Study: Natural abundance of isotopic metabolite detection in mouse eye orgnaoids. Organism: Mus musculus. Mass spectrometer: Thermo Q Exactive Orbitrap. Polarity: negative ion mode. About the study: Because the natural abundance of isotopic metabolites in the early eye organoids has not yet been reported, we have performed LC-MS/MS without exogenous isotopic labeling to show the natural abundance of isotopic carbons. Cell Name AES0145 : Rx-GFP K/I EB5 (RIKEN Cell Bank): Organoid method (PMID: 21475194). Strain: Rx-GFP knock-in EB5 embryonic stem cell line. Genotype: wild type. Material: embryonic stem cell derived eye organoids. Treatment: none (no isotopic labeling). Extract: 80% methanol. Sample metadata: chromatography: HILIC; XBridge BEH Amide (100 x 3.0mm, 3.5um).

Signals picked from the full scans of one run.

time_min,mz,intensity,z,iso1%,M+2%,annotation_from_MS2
3.18,241.2172,4.5e6,1,15,-,
3.18,264.9341,4.4e6,1,4,7,
3.18,253.2173,4.2e6,1,14,27,
3.18,152.9781,3.6e6,-,-,-,
3.18,154.9738,2.4e6,-,-,-,
3.18,384.9354,2.3e6,-,-,-,
3.18,337.2360,2.1e6,1,19,-,
3.18,669.4388,1.9e6,1,40,-,
3.18,226.9784,1.6e6,-,-,-,
3.18,332.9049,1.4e6,1,14,-,
3.18,353.2100,1.2e6,1,17,-,
3.18,277.2172,1.2e6,1,21,-,
3.21,445.1868,3.5e7,1,25,5,
3.21,160.9566,2.6e6,1,6,56,
3.21,641.4078,2.5e6,1,41,-,
3.21,334.9020,1.6e6,1,17,45,
3.21,303.0545,1.3e6,-,-,-,
3.21,225.0075,1.1e6,-,-,-,
3.21,421.1423,1.1e6,1,14,29,
3.23,126.9050,3.7e7,-,-,-,
3.23,227.2016,8.8e6,1,13,-,
3.23,499.1715,3.5e6,1,20,-,
3.23,114.0559,3.4e6,-,-,-,
3.23,277.1444,3.0e6,1,17,-,
3.23,445.1991,2.7e6,-,-,-,
3.23,163.0765,1.8e6,1,9,-,
3.23,194.9886,1.5e6,-,-,-,
3.23,262.8795,1.3e6,-,-,-,
3.23,106.0413,1.3e6,-,-,-,
3.23,166.0816,1.2e6,-,-,-,
3.23,197.1546,1.2e6,1,11,-,
3.23,513.0906,1.1e6,-,-,-,
3.23,165.0556,1.1e6,-,-,-,
3.26,305.1792,4.3e7,1,16,4,
3.26,112.0516,7.0e6,1,4,-,C4H6N3O-
3.26,213.1860,2.0e6,1,14,-,
3.26,297.2434,1.2e6,1,27,-,
3.26,155.0714,1.1e6,-,-,-,
3.29,199.1703,8.8e6,1,12,-,
3.29,136.9914,4.5e6,1,2,4,
3.29,346.2600,3.3e6,1,20,-,
3.29,377.2005,2.9e6,1,18,-,
3.34,89.0249,7.5e7,-,-,-,
3.34,269.2119,1.4e6,1,18,-,
3.34,461.1816,1.2e6,1,25,-,
3.37,144.0454,2.8e6,1,8,-,
3.37,135.0451,1.8e6,-,-,-,
3.37,185.1546,1.5e6,1,13,-,
3.40,286.1845,4.5e6,1,12,4,
3.40,121.0294,2.0e6,1,9,-,
3.40,269.1392,1.5e6,1,16,-,
3.43,105.0381,3.7e6,-,-,-,
3.45,89.0249,7.5e7,-,-,-,
3.45,447.1344,6.2e6,1,17,-,
3.45,171.1390,2.8e6,1,9,-,
3.51,171.0122,7.3e6,1,7,4,
3.51,248.0799,2.2e6,2,26,-,
3.54,157.1233,8.8e6,1,9,-,
3.54,221.0818,5.4e6,1,11,-,
3.54,106.0413,3.6e6,1,4,4,
3.54,155.1077,1.9e6,1,8,-,
3.62,159.0563,2.3e6,1,7,-,
3.65,244.1374,1.1e6,1,14,-,
3.68,88.0409,3.8e6,-,-,-,
3.68,143.1077,2.4e6,-,-,-,
3.68,61.9882,1.3e6,-,-,-,
3.70,353.0489,7.6e6,1,20,4,
3.70,253.1443,6.0e6,1,13,-,
3.70,209.1545,1.1e6,-,-,-,
3.73,188.9515,1.3e8,1,8,66,C7H3Cl2O2-
3.73,129.0557,9.8e7,1,7,-,
3.73,192.9454,1.4e7,-,-,-,
3.73,144.9616,6.0e6,-,-,-,
3.73,135.0451,5.0e6,-,-,-,
3.73,348.2756,4.9e6,1,19,-,
3.73,146.9587,4.3e6,-,-,-,
3.73,361.2054,2.8e6,-,-,-,
3.73,120.9964,2.2e6,-,-,-,
3.73,154.9905,9.6e5,-,-,-,
3.78,89.0249,5.9e7,-,-,-,
3.84,313.0784,2.3e6,-,-,-,
3.84,134.0472,1.8e6,-,-,-,
3.84,115.0400,1.6e6,1,4,-,
3.87,89.0249,6.7e7,-,-,-,
3.87,156.9908,1.8e6,-,-,-,
3.87,101.0614,1.7e6,-,-,-,
3.87,91.0510,1.3e6,-,-,-,
3.92,88.0409,3.4e6,1,7,-,
3.95,134.0472,2.2e6,-,-,-,
4.14,61.9882,3.4e6,-,-,-,
4.14,88.0409,2.5e6,-,-,-,
4.20,92.0350,4.9e6,-,-,-,
4.32,89.0249,3.5e7,-,-,-,
4.35,92.0350,6.4e6,-,-,-,
4.38,89.0248,4.2e7,-,-,-,
4.38,61.9882,3.6e6,-,-,-,
4.38,105.0381,3.1e6,-,-,-,
4.38,60.0170,1.3e6,-,-,-,
4.43,92.0350,6.7e6,-,-,-,
4.49,89.0248,4.9e7,1,3,-,
4.49,78.9191,1.0e6,-,-,-,
4.52,92.0350,7.8e6,-,-,-,
4.52,88.0409,3.6e6,1,5,-,
4.52,101.0614,1.9e6,1,5,-,
4.52,156.9908,1.7e6,-,-,-,
4.52,80.9171,1.1e6,-,-,-,
4.55,89.0249,3.9e7,1,4,-,
4.57,80.9171,9.8e5,-,-,-,
4.57,78.9191,9.4e5,-,-,-,
4.67,89.0249,3.5e7,-,-,-,
4.70,168.0665,1.1e6,-,-,-,pyridoxine; C8H11NO3 [M-H]-
4.72,92.0350,4.1e6,-,-,-,
4.90,87.0092,1.3e6,-,-,-,
4.93,89.0248,3.6e7,1,0,-,C3H5O3-
4.96,92.0351,5.6e6,-,-,-,
4.99,168.0666,2.1e7,-,-,-,pyridoxine; C8H11NO3 [M-H]-
5.05,92.0350,6.1e6,-,-,-,
5.05,156.9908,1.8e6,-,-,-,
5.05,90.0283,1.3e6,-,-,-,
5.05,115.0400,1.0e6,-,-,-,
5.10,168.0665,3.1e7,-,-,-,pyridoxine; C8H11NO3 [M-H]-
5.13,87.0092,1.8e6,1,4,-,
5.13,80.9171,1.6e6,-,-,-,
5.16,60.0170,1.3e6,-,-,-,
5.22,87.0092,1.9e6,1,3,-,
5.33,89.0249,4.5e7,-,-,-,
5.33,92.0350,7.2e6,-,-,-,
5.33,80.9171,1.6e6,-,-,-,
5.45,80.9171,1.6e6,-,-,-,
5.47,168.0666,3.9e7,-,-,-,pyridoxine; C8H11NO3 [M-H]-
5.56,169.0699,3.8e6,1,2,-,
5.56,105.0381,3.5e6,-,-,-,
5.56,80.9171,2.7e6,-,-,-,
5.56,78.9191,2.6e6,-,-,-,
5.56,87.0092,2.4e6,-,-,-,
5.56,90.0283,1.8e6,-,-,-,
5.56,61.0179,1.3e6,-,-,-,
5.62,78.9191,1.7e6,-,-,-,
5.68,150.0560,3.0e6,1,7,-,C8H8NO2-
5.70,88.0409,3.3e6,-,-,-,
5.70,80.9170,1.7e6,-,-,-,
5.70,166.0510,9.4e5,-,-,-,
5.76,88.0409,5.2e6,-,-,-,
5.76,87.0093,2.1e6,-,-,-,
5.76,80.9171,2.1e6,-,-,-,
5.76,78.9191,1.8e6,-,-,-,
5.76,90.0282,1.7e6,-,-,-,
5.76,91.0510,1.2e6,-,-,-,
5.82,165.0782,3.2e6,-,-,-,
5.88,90.0283,2.3e6,-,-,-,
5.91,89.0248,6.6e7,1,0,1,
5.91,92.0350,9.9e6,-,-,-,
5.91,141.0169,8.5e6,1,4,-,
5.91,204.0432,2.5e6,1,7,31,C8H11ClNO3-
5.91,156.9908,2.3e6,1,4,7,
5.91,60.0170,2.0e6,-,-,-,
5.91,201.0254,2.0e6,1,9,13,
5.91,65.0144,1.5e6,1,4,-,
5.91,61.0179,1.3e6,1,3,-,
5.93,90.0283,2.0e6,-,-,-,
6.14,88.0409,5.6e6,1,3,-,
6.14,105.0381,5.4e6,-,-,-,
6.14,94.9258,2.0e6,-,-,-,
6.17,89.0249,6.7e7,-,-,-,
6.17,116.0716,7.7e6,1,5,-,
6.17,114.0559,4.2e6,-,-,-,C5H8NO2-
6.17,134.0472,1.8e6,-,-,-,C5H4N5-
6.17,60.0170,1.7e6,-,-,-,
6.17,221.0528,1.3e6,-,-,-,
6.17,61.0179,1.1e6,-,-,-,
6.17,65.0144,1.1e6,-,-,-,
6.28,92.0350,1.0e7,1,0,-,
6.28,92.9286,3.8e6,-,-,-,
6.28,94.9257,2.6e6,-,-,-,
6.28,108.9018,2.1e6,-,-,-,
6.28,110.8989,1.4e6,-,-,-,
6.31,89.0248,7.3e7,1,4,1,
6.31,105.0380,5.1e6,-,-,-,
6.31,87.0092,1.2e6,-,-,-,
6.34,91.0510,1.3e6,-,-,-,
6.37,89.0248,6.3e7,1,4,1,
6.37,88.0409,5.3e6,1,5,-,
6.37,130.8892,4.3e6,1,10,39,
6.40,128.8921,3.9e6,-,-,-,
6.40,60.0171,1.1e6,-,-,-,
6.57,89.0249,5.6e7,-,-,-,
6.59,88.0409,3.5e6,1,3,-,
6.59,70.9461,1.5e6,-,-,-,
6.59,87.0093,9.9e5,-,-,-,
6.71,90.0282,3.5e6,-,-,-,
6.71,92.9286,3.1e6,-,-,-,
6.71,94.9257,1.9e6,-,-,-,
6.76,140.9758,1.4e6,-,-,-,
6.82,88.0408,2.1e6,-,-,-,
6.93,72.9432,1.6e6,-,-,-,
6.99,108.9018,1.2e6,-,-,-,
7.01,92.0350,1.5e7,-,-,-,
7.04,72.9432,1.9e6,-,-,-,
7.04,140.9758,1.8e6,-,-,-,
7.07,89.0248,2.0e8,-,-,-,
